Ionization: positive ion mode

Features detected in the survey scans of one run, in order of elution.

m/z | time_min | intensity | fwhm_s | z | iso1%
961.383 | 4.63 | 4.7e1 | 5 | - | -
503.181 | 4.66 | 1.1e2 | 3 | 1 | 34
608.375 | 4.67 | 3.6e1 | 4 | - | -
540.233 | 4.68 | 7.4e1 | 5 | 1 | 30
576.127 | 4.69 | 3.9e1 | 3 | - | -
783.287 | 4.70 | 4.9e1 | 4 | - | -
512.199 | 4.72 | 7.8e1 | 4 | - | -
374.138 | 4.73 | 8.5e1 | 4 | 1 | 32
410.027 | 4.74 | 3.2e1 | 4 | - | -
857.324 | 4.77 | 3.6e1 | 4 | - | -
397.161 | 4.77 | 3.4e1 | 3 | - | -
558.269 | 4.78 | 4.7e1 | 5 | - | -
128.950 | 4.79 | 7.0e1 | 40 | - | -
558.275 | 4.79 | 4.5e1 | 9 | 1 | 41
130.006 | 4.79 | 6.2e1 | 24 | - | -
441.130 | 4.79 | 4.5e1 | 3 | - | -
154.986 | 4.80 | 3.7e1 | 13 | - | -
575.170 | 4.81 | 4.8e1 | 5 | - | -
111.983 | 4.81 | 3.3e1 | 7 | - | -
186.953 | 4.84 | 6.7e1 | 5 | - | -
366.170 | 4.85 | 3.5e1 | 3 | - | -
350.002 | 4.87 | 1.4e2 | 6 | - | -
394.003 | 4.87 | 6.2e1 | 3 | - | -
367.006 | 4.87 | 3.7e1 | 3 | - | -
706.116 | 4.88 | 1.0e2 | 4 | - | -
803.128 | 4.88 | 4.9e1 | 3 | - | -
392.040 | 4.89 | 1.5e2 | 6 | - | -
1059.146 | 4.89 | 1.3e2 | 4 | 1 | 63
369.093 | 4.89 | 1.2e2 | 4 | 1 | 25
373.071 | 4.89 | 1.0e2 | 4 | - | -
1143.200 | 4.89 | 9.0e1 | 4 | 1 | 44
695.138 | 4.89 | 8.7e1 | 4 | - | -
1378.339 | 4.89 | 6.5e1 | 5 | 1 | 70
731.133 | 4.89 | 6.0e1 | 4 | - | -
1420.241 | 4.89 | 5.2e1 | 3 | - | -
589.106 | 4.89 | 5.1e1 | 5 | - | -
1070.165 | 4.89 | 4.7e1 | 4 | 1 | 85
335.059 | 4.89 | 4.7e1 | 3 | - | -
1089.139 | 4.89 | 4.6e1 | 5 | - | -
1003.190 | 4.89 | 3.4e1 | 3 | - | -
1414.230 | 4.90 | 1.5e2 | 4 | - | -
1021.231 | 4.90 | 1.4e2 | 3 | 1 | 44
665.123 | 4.90 | 1.2e2 | 3 | 1 | 39
547.132 | 4.90 | 1.1e2 | 3 | 1 | 34
1413.227 | 4.90 | 1.0e2 | 3 | - | -
391.063 | 4.90 | 9.2e1 | 4 | - | -
663.115 | 4.90 | 9.0e1 | 5 | 1 | 67
1399.205 | 4.90 | 8.9e1 | 4 | - | -
1043.202 | 4.90 | 7.3e1 | 3 | - | -
700.627 | 4.90 | 7.2e1 | 4 | 2 | 96
634.096 | 4.90 | 7.0e1 | 5 | - | -
1084.150 | 4.90 | 6.0e1 | 5 | - | -
1049.175 | 4.90 | 5.7e1 | 3 | - | -
559.083 | 4.90 | 5.4e1 | 4 | - | -
1036.241 | 4.90 | 5.2e1 | 4 | - | -
1383.274 | 4.90 | 4.6e1 | 3 | - | -
1424.223 | 4.90 | 4.4e1 | 4 | 1 | 104
231.059 | 4.90 | 4.1e1 | 4 | - | -
533.125 | 4.90 | 3.9e1 | 3 | - | -
275.056 | 4.90 | 3.7e1 | 3 | - | -
602.057 | 4.90 | 3.6e1 | 4 | - | -
677.120 | 4.90 | 3.4e1 | 3 | - | -
1058.141 | 4.90 | 3.3e1 | 4 | - | -
678.128 | 4.90 | 3.3e1 | 2 | - | -
745.066 | 4.90 | 3.3e1 | 4 | - | -
1017.210 | 4.90 | 3.3e1 | 4 | - | -
513.091 | 4.90 | 1.5e2 | 6 | 1 | 34
545.117 | 4.90 | 1.5e2 | 4 | 1 | 29
503.112 | 4.90 | 1.3e2 | 3 | 1 | 29
1418.225 | 4.90 | 1.3e2 | 5 | - | -
531.101 | 4.90 | 1.1e2 | 4 | 1 | 34
1073.147 | 4.90 | 1.1e2 | 5 | - | -
988.196 | 4.90 | 1.0e2 | 4 | 1 | 50
1020.226 | 4.90 | 7.7e1 | 4 | - | -
147.042 | 4.90 | 7.4e1 | 5 | - | -
499.074 | 4.90 | 6.4e1 | 3 | - | -
661.128 | 4.90 | 5.5e1 | 3 | - | -
575.164 | 4.90 | 4.6e1 | 8 | - | -
865.158 | 4.90 | 4.3e1 | 3 | - | -
713.143 | 4.90 | 4.0e1 | 3 | - | -
711.122 | 4.90 | 3.8e1 | 5 | - | -
886.197 | 4.90 | 3.6e1 | 3 | - | -
719.101 | 4.91 | 1.3e2 | 2 | - | -
331.111 | 4.91 | 9.0e1 | 4 | 1 | 24
413.011 | 4.91 | 6.7e1 | 3 | - | -
179.068 | 4.91 | 5.1e1 | 4 | - | -
541.101 | 4.91 | 4.9e1 | 4 | - | -
442.127 | 4.91 | 4.3e1 | 5 | - | -
412.006 | 4.92 | 7.2e1 | 6 | - | -
351.008 | 4.92 | 6.9e1 | 5 | - | -
257.098 | 4.92 | 5.4e1 | 4 | - | -
1072.151 | 4.92 | 3.8e1 | 5 | - | -
226.082 | 4.92 | 3.4e1 | 4 | - | -
441.130 | 4.93 | 1.6e2 | 5 | - | -
457.105 | 4.93 | 5.7e1 | 3 | - | -
450.187 | 4.94 | 8.8e1 | 4 | - | -
457.097 | 4.94 | 4.2e1 | 6 | - | -
251.179 | 4.95 | 4.7e1 | 7 | - | -
229.969 | 4.96 | 5.4e1 | 7 | - | -
327.063 | 4.96 | 6.4e1 | 3 | - | -
947.291 | 4.96 | 4.1e1 | 3 | - | -
444.019 | 4.96 | 3.3e1 | 10 | - | -
719.087 | 4.97 | 1.6e2 | 4 | - | -
209.065 | 4.97 | 9.2e1 | 5 | - | -
743.076 | 4.97 | 9.0e1 | 2 | - | -
733.078 | 4.97 | 8.2e1 | 7 | - | -
529.025 | 4.97 | 7.2e1 | 3 | - | -
402.994 | 4.97 | 4.8e1 | 4 | - | -
649.124 | 4.98 | 1.0e2 | 6 | - | -
739.076 | 4.98 | 8.6e1 | 3 | - | -
731.122 | 4.98 | 6.7e1 | 3 | - | -
745.068 | 4.98 | 6.1e1 | 4 | - | -
355.063 | 4.98 | 6.0e1 | 4 | - | -
1059.137 | 4.98 | 5.7e1 | 3 | - | -
681.158 | 4.98 | 4.9e1 | 4 | - | -
875.265 | 4.98 | 4.1e1 | 3 | - | -
518.131 | 4.98 | 3.8e1 | 6 | - | -
365.037 | 4.99 | 1.6e2 | 10 | 1 | 21
732.067 | 4.99 | 4.7e1 | 4 | - | -
229.974 | 4.99 | 4.5e1 | 5 | - | -
695.132 | 4.99 | 3.5e1 | 5 | - | -
600.049 | 4.99 | 3.4e1 | 7 | - | -
305.023 | 4.99 | 3.4e1 | 4 | - | -
372.122 | 5.00 | 1.0e2 | 5 | - | -
393.991 | 5.00 | 7.8e1 | 7 | - | -
182.188 | 5.07 | 7.4e1 | 6 | - | -
191.032 | 5.08 | 1.0e2 | 5 | - | -
130.965 | 5.08 | 8.9e1 | 28 | - | -
154.989 | 5.11 | 4.0e1 | 10 | - | -
463.179 | 5.11 | 3.6e1 | 4 | - | -
207.136 | 5.12 | 3.4e1 | 4 | - | -
335.058 | 5.12 | 6.8e1 | 5 | - | -
559.189 | 5.12 | 4.6e1 | 4 | - | -
191.141 | 5.12 | 3.3e1 | 6 | - | -
182.077 | 5.13 | 4.1e1 | 4 | - | -
130.007 | 5.19 | 6.8e1 | 17 | - | -
222.096 | 5.21 | 1.1e2 | 4 | 1 | 18
238.091 | 5.22 | 4.7e1 | 6 | - | -
188.110 | 5.23 | 5.3e1 | 6 | - | -
518.017 | 5.23 | 3.3e1 | 4 | - | -
981.346 | 5.23 | 3.9e1 | 5 | 1 | 62
130.005 | 5.29 | 7.0e1 | 5 | - | -
335.054 | 5.29 | 4.6e1 | 13 | - | -
207.067 | 5.30 | 4.8e1 | 3 | - | -
102.015 | 5.30 | 4.5e1 | 4 | - | -
487.112 | 5.33 | 4.1e1 | 3 | - | -
823.329 | 5.34 | 3.6e1 | 5 | - | -
839.320 | 5.35 | 9.1e1 | 6 | 1 | 48
149.951 | 5.35 | 3.5e1 | 26 | - | -
111.982 | 5.35 | 3.3e1 | 3 | - | -
541.176 | 5.39 | 3.3e1 | 4 | - | -
638.228 | 5.40 | 5.7e1 | 6 | - | -
692.093 | 5.41 | 5.9e1 | 7 | - | -
1207.343 | 5.41 | 5.6e1 | 4 | 1 | 48
440.066 | 5.41 | 3.3e1 | 6 | - | -
615.155 | 5.42 | 5.6e1 | 6 | - | -
631.135 | 5.42 | 4.5e1 | 4 | - | -
625.209 | 5.42 | 3.4e1 | 7 | - | -
611.195 | 5.43 | 3.8e1 | 6 | - | -
207.062 | 5.44 | 1.5e2 | 6 | 1 | 15
623.160 | 5.44 | 3.9e1 | 4 | - | -
441.045 | 5.44 | 3.8e1 | 5 | - | -
1216.403 | 5.44 | 3.5e1 | 3 | 1 | 74
559.145 | 5.45 | 4.9e1 | 4 | - | -
687.111 | 5.45 | 3.6e1 | 4 | - | -
594.169 | 5.45 | 3.7e1 | 5 | - | -
111.981 | 5.49 | 3.7e1 | 18 | - | -
647.122 | 5.49 | 3.4e1 | 4 | - | -
610.203 | 5.53 | 1.1e2 | 12 | 1 | 35
154.984 | 5.57 | 3.7e1 | 11 | - | -
186.954 | 5.59 | 7.3e1 | 40 | - | -
154.989 | 5.65 | 3.6e1 | 6 | - | -
576.175 | 5.68 | 7.4e1 | 8 | - | -
202.122 | 5.70 | 1.3e2 | 5 | 1 | 17
207.152 | 5.72 | 4.0e1 | 7 | - | -
647.109 | 5.72 | 3.5e1 | 5 | - | -
207.061 | 5.73 | 1.0e2 | 7 | - | -
351.098 | 5.73 | 5.2e1 | 5 | - | -
102.011 | 5.73 | 4.5e1 | 34 | - | -
617.132 | 5.73 | 3.3e1 | 6 | - | -
809.307 | 5.75 | 1.2e2 | 4 | 1 | 48
592.170 | 5.75 | 8.6e1 | 8 | 1 | 50
457.194 | 5.76 | 4.2e1 | 7 | - | -
309.220 | 5.78 | 6.0e1 | 9 | 1 | 20
169.976 | 5.79 | 3.3e1 | 16 | - | -
647.104 | 5.80 | 3.3e1 | 4 | - | -
335.055 | 5.83 | 6.2e1 | 8 | - | -
317.045 | 5.83 | 3.4e1 | 7 | - | -
111.981 | 5.84 | 3.6e1 | 9 | - | -
154.982 | 5.86 | 4.5e1 | 3 | - | -
532.035 | 5.90 | 1.2e2 | 7 | - | -
414.149 | 5.90 | 8.3e1 | 4 | - | -
434.070 | 5.90 | 4.9e1 | 6 | 1 | 30
875.292 | 5.90 | 4.5e1 | 4 | - | -
252.104 | 5.91 | 1.1e2 | 9 | 1 | 15
534.033 | 5.91 | 6.4e1 | 7 | - | -
202.122 | 5.92 | 1.2e2 | 4 | - | -
138.126 | 5.92 | 1.1e2 | 7 | - | -
837.343 | 5.92 | 1.1e2 | 7 | 1 | 49
422.120 | 5.94 | 7.5e1 | 7 | - | -
414.154 | 5.94 | 1.0e2 | 6 | - | -
516.062 | 5.95 | 3.5e1 | 4 | - | -
202.124 | 5.97 | 1.0e2 | 4 | - | -
369.108 | 5.97 | 5.4e1 | 5 | - | -
399.161 | 5.97 | 4.4e1 | 4 | - | -
169.977 | 6.00 | 3.2e1 | 4 | - | -
186.954 | 6.02 | 7.7e1 | 30 | - | -
369.112 | 6.04 | 5.7e1 | 11 | - | -
154.985 | 6.04 | 3.8e1 | 7 | - | -
149.952 | 6.06 | 4.7e1 | 33 | - | -
151.949 | 6.06 | 3.2e1 | 14 | - | -
543.200 | 6.16 | 8.0e1 | 6 | - | -
576.169 | 6.16 | 5.4e1 | 3 | - | -
102.011 | 6.16 | 5.2e1 | 23 | - | -
824.326 | 6.17 | 5.0e1 | 8 | - | -
576.171 | 6.22 | 5.7e1 | 12 | - | -
143.036 | 6.22 | 3.2e1 | 34 | - | -
207.062 | 6.24 | 3.5e1 | 10 | - | -
823.333 | 6.27 | 6.6e1 | 4 | - | -
575.164 | 6.28 | 1.5e2 | 16 | - | -
111.982 | 6.28 | 4.3e1 | 21 | - | -
544.200 | 6.33 | 7.2e1 | 9 | - | -
596.115 | 6.34 | 5.8e1 | 5 | 1 | 61
191.140 | 6.34 | 4.4e1 | 7 | - | -
111.984 | 6.36 | 3.7e1 | 7 | - | -
525.187 | 6.37 | 9.2e1 | 9 | - | -
154.989 | 6.38 | 3.9e1 | 5 | - | -
596.112 | 6.41 | 4.1e1 | 4 | - | -
153.951 | 6.41 | 3.2e1 | 7 | - | -
111.981 | 6.44 | 4.1e1 | 23 | - | -
128.950 | 6.50 | 8.7e1 | 102 | - | -
154.987 | 6.54 | 5.9e1 | 6 | - | -
158.000 | 6.56 | 1.1e2 | 153 | - | -
102.013 | 6.57 | 4.6e1 | 22 | - | -
153.947 | 6.60 | 3.2e1 | 6 | - | -
130.965 | 6.67 | 1.0e2 | 102 | 1 | 14
102.012 | 6.67 | 4.7e1 | 23 | - | -
153.951 | 6.67 | 3.5e1 | 11 | - | -
154.989 | 6.71 | 4.5e1 | 8 | - | -
182.972 | 6.72 | 3.4e1 | 5 | - | -
151.948 | 6.73 | 4.2e1 | 35 | - | -
154.984 | 6.75 | 4.3e1 | 9 | - | -
454.190 | 6.75 | 3.3e1 | 8 | - | -
111.979 | 6.79 | 3.6e1 | 2 | - | -
186.954 | 6.82 | 9.0e1 | 8 | - | -
151.950 | 6.82 | 4.2e1 | 7 | - | -
149.952 | 6.92 | 7.0e1 | 64 | - | -
169.978 | 6.93 | 3.8e1 | 3 | - | -
130.006 | 6.96 | 8.2e1 | 235 | - | -
153.951 | 6.98 | 3.5e1 | 6 | - | -
151.948 | 7.00 | 4.4e1 | 23 | - | -
153.948 | 7.04 | 4.0e1 | 8 | - | -
102.015 | 7.11 | 5.6e1 | 5 | - | -
171.988 | 7.18 | 3.3e1 | 13 | - | -
154.989 | 7.22 | 4.6e1 | 25 | - | -
115.963 | 7.26 | 3.3e1 | 25 | - | -
154.987 | 7.32 | 4.8e1 | 5 | - | -
169.974 | 7.42 | 3.2e1 | 16 | - | -
111.985 | 7.49 | 5.1e1 | 14 | - | -
186.954 | 7.53 | 9.7e1 | 76 | - | -
102.012 | 7.65 | 4.6e1 | 19 | - | -
128.950 | 7.68 | 8.9e1 | 92 | - | -
169.974 | 7.70 | 3.6e1 | 13 | - | -
159.963 | 7.71 | 3.3e1 | 20 | - | -
154.990 | 7.74 | 3.7e1 | 11 | - | -
158.000 | 7.75 | 1.1e2 | 238 | - | -
151.948 | 7.77 | 3.6e1 | 14 | - | -
153.951 | 7.78 | 3.4e1 | 11 | - | -
141.958 | 7.83 | 6.8e1 | 56 | - | -
102.012 | 7.87 | 4.7e1 | 15 | - | -
111.982 | 7.87 | 4.6e1 | 29 | - | -
153.949 | 7.90 | 3.8e1 | 30 | - | -
317.044 | 7.96 | 4.9e1 | 15 | - | -
519.102 | 7.96 | 3.3e1 | 3 | - | -
335.052 | 7.97 | 7.3e1 | 7 | - | -
482.213 | 7.98 | 9.7e1 | 15 | 1 | 27
518.101 | 8.03 | 5.2e1 | 5 | - | -
154.985 | 8.03 | 3.9e1 | 5 | - | -
169.974 | 8.08 | 4.2e1 | 17 | - | -
518.098 | 8.11 | 4.5e1 | 8 | - | -
154.988 | 8.12 | 5.0e1 | 16 | - | -
141.957 | 8.14 | 6.2e1 | 34 | - | -
102.012 | 8.18 | 4.6e1 | 33 | - | -
111.982 | 8.19 | 3.9e1 | 28 | - | -
228.191 | 8.19 | 4.8e1 | 20 | - | -
228.194 | 8.20 | 4.6e1 | 11 | - | -
186.953 | 8.23 | 8.3e1 | 5 | - | -
182.966 | 8.29 | 3.4e1 | 4 | - | -
482.205 | 8.31 | 3.3e1 | 5 | - | -
128.949 | 8.35 | 9.3e1 | 104 | 1 | 10
159.962 | 8.35 | 3.3e1 | 21 | - | -
171.990 | 8.42 | 3.3e1 | 3 | - | -
130.964 | 8.45 | 1.0e2 | 169 | - | -
387.172 | 8.45 | 4.1e1 | 10 | - | -
171.986 | 8.50 | 3.2e1 | 4 | - | -
182.969 | 8.55 | 3.8e1 | 6 | - | -
141.958 | 8.57 | 6.2e1 | 25 | - | -
102.011 | 8.57 | 3.5e1 | 7 | - | -
153.951 | 8.63 | 4.2e1 | 9 | - | -
130.005 | 8.68 | 6.5e1 | 10 | - | -
186.954 | 8.72 | 9.7e1 | 54 | - | -
156.965 | 8.77 | 3.3e1 | 6 | - | -
111.983 | 8.86 | 5.3e1 | 20 | - | -
151.949 | 8.87 | 5.6e1 | 60 | - | -
153.951 | 8.87 | 4.1e1 | 9 | - | -
103.504 | 8.89 | 3.8e1 | 48 | - | -
141.960 | 8.90 | 5.4e1 | 6 | - | -
486.085 | 8.90 | 1.2e2 | 7 | - | -
432.231 | 8.90 | 1.1e2 | 26 | - | -
281.098 | 8.90 | 8.2e1 | 9 | - | -
489.092 | 8.90 | 3.6e1 | 4 | - | -
466.213 | 8.91 | 1.6e2 | 9 | - | -
409.155 | 8.91 | 1.1e2 | 8 | - | -
369.161 | 8.91 | 8.9e1 | 5 | - | -
488.257 | 8.91 | 6.4e1 | 9 | - | -
795.334 | 8.91 | 4.9e1 | 4 | - | -
826.250 | 8.91 | 4.1e1 | 5 | - | -
366.035 | 8.91 | 3.4e1 | 14 | - | -
487.088 | 8.92 | 7.8e1 | 5 | - | -
147.064 | 8.92 | 3.9e1 | 7 | - | -
169.976 | 8.92 | 3.3e1 | 4 | - | -
433.236 | 8.94 | 3.3e1 | 7 | - | -
419.221 | 8.97 | 8.5e1 | 12 | - | -
487.082 | 8.98 | 6.0e1 | 10 | - | -
151.951 | 8.99 | 4.8e1 | 10 | - | -
487.088 | 9.01 | 5.0e1 | 5 | - | -
369.163 | 9.01 | 5.4e1 | 5 | - | -
154.986 | 9.02 | 3.9e1 | 8 | - | -
102.011 | 9.03 | 4.4e1 | 38 | - | -
419.215 | 9.04 | 7.4e1 | 5 | - | -
102.506 | 9.05 | 6.5e1 | 51 | - | -
475.236 | 9.07 | 4.6e1 | 4 | - | -
474.240 | 9.10 | 1.1e2 | 19 | - | -
791.380 | 9.11 | 3.4e1 | 4 | - | -
790.362 | 9.12 | 5.7e1 | 7 | - | -
369.163 | 9.12 | 5.2e1 | 11 | 1 | 25
154.984 | 9.13 | 3.9e1 | 6 | - | -
419.220 | 9.16 | 6.7e1 | 14 | - | -
475.243 | 9.17 | 3.6e1 | 7 | - | -
169.974 | 9.18 | 3.6e1 | 27 | - | -
487.080 | 9.20 | 4.3e1 | 10 | - | -
486.085 | 9.23 | 4.4e1 | 17 | - | -
141.958 | 9.24 | 5.5e1 | 19 | 1 | 18
242.281 | 9.25 | 7.5e1 | 6 | - | -
432.229 | 9.28 | 7.7e1 | 14 | - | -
130.006 | 9.31 | 7.1e1 | 23 | - | -
425.130 | 9.32 | 3.7e1 | 12 | - | -
102.014 | 9.35 | 3.5e1 | 5 | - | -
242.281 | 9.38 | 5.2e1 | 4 | - | -
419.217 | 9.40 | 5.5e1 | 11 | - | -
474.241 | 9.41 | 9.7e1 | 11 | - | -
267.117 | 9.42 | 6.8e1 | 10 | - | -
466.216 | 9.45 | 4.6e1 | 5 | - | -
153.948 | 9.46 | 4.7e1 | 22 | - | -
154.987 | 9.47 | 4.2e1 | 8 | - | -
186.955 | 9.48 | 9.0e1 | 120 | - | -
171.987 | 9.48 | 3.5e1 | 10 | - | -
139.925 | 9.56 | 3.4e1 | 4 | - | -
102.012 | 9.56 | 3.4e1 | 17 | - | -
154.984 | 9.67 | 3.7e1 | 3 | - | -
139.986 | 9.67 | 4.2e1 | 8 | - | -
130.007 | 9.70 | 7.4e1 | 152 | - | -
153.948 | 9.72 | 4.5e1 | 15 | - | -
242.280 | 9.72 | 4.5e1 | 23 | - | -
141.959 | 9.72 | 5.7e1 | 18 | - | -
387.187 | 9.72 | 3.3e1 | 3 | - | -
125.957 | 9.73 | 3.3e1 | 12 | - | -
139.922 | 9.75 | 3.4e1 | 12 | - | -
151.948 | 9.78 | 7.0e1 | 52 | - | -
154.987 | 9.82 | 3.9e1 | 25 | - | -
111.982 | 9.82 | 3.6e1 | 30 | - | -
153.948 | 9.94 | 5.6e1 | 15 | - | -
171.987 | 9.94 | 3.8e1 | 10 | - | -
191.175 | 9.99 | 3.7e1 | 5 | - | -
346.289 | 10.02 | 6.5e1 | 7 | - | -
135.116 | 10.02 | 3.6e1 | 10 | - | -
121.957 | 10.05 | 4.5e1 | 82 | - | -
337.227 | 10.05 | 3.6e1 | 17 | - | -
135.114 | 10.07 | 3.5e1 | 15 | - | -
169.973 | 10.13 | 3.2e1 | 10 | - | -
141.957 | 10.14 | 5.2e1 | 11 | - | -
171.981 | 10.14 | 3.4e1 | 4 | - | -
191.178 | 10.15 | 3.4e1 | 5 | - | -
171.987 | 10.27 | 3.4e1 | 17 | - | -
346.290 | 10.29 | 4.7e1 | 13 | - | -
354.279 | 10.32 | 7.0e1 | 40 | 1 | 23
130.964 | 10.34 | 7.0e1 | 86 | 1 | 8
153.947 | 10.35 | 4.9e1 | 14 | - | -
111.980 | 10.38 | 3.3e1 | 9 | - | -
128.950 | 10.40 | 6.0e1 | 41 | - | -
141.957 | 10.41 | 6.0e1 | 16 | - | -
139.924 | 10.41 | 4.5e1 | 13 | - | -
190.978 | 10.43 | 3.8e1 | 16 | - | -
184.981 | 10.44 | 4.3e1 | 6 | - | -
346.286 | 10.45 | 3.6e1 | 8 | - | -
154.989 | 10.48 | 3.7e1 | 20 | - | -
151.949 | 10.51 | 7.7e1 | 47 | - | -
171.984 | 10.51 | 3.4e1 | 8 | - | -
346.292 | 10.53 | 3.4e1 | 7 | - | -
141.957 | 10.57 | 5.8e1 | 3 | - | -
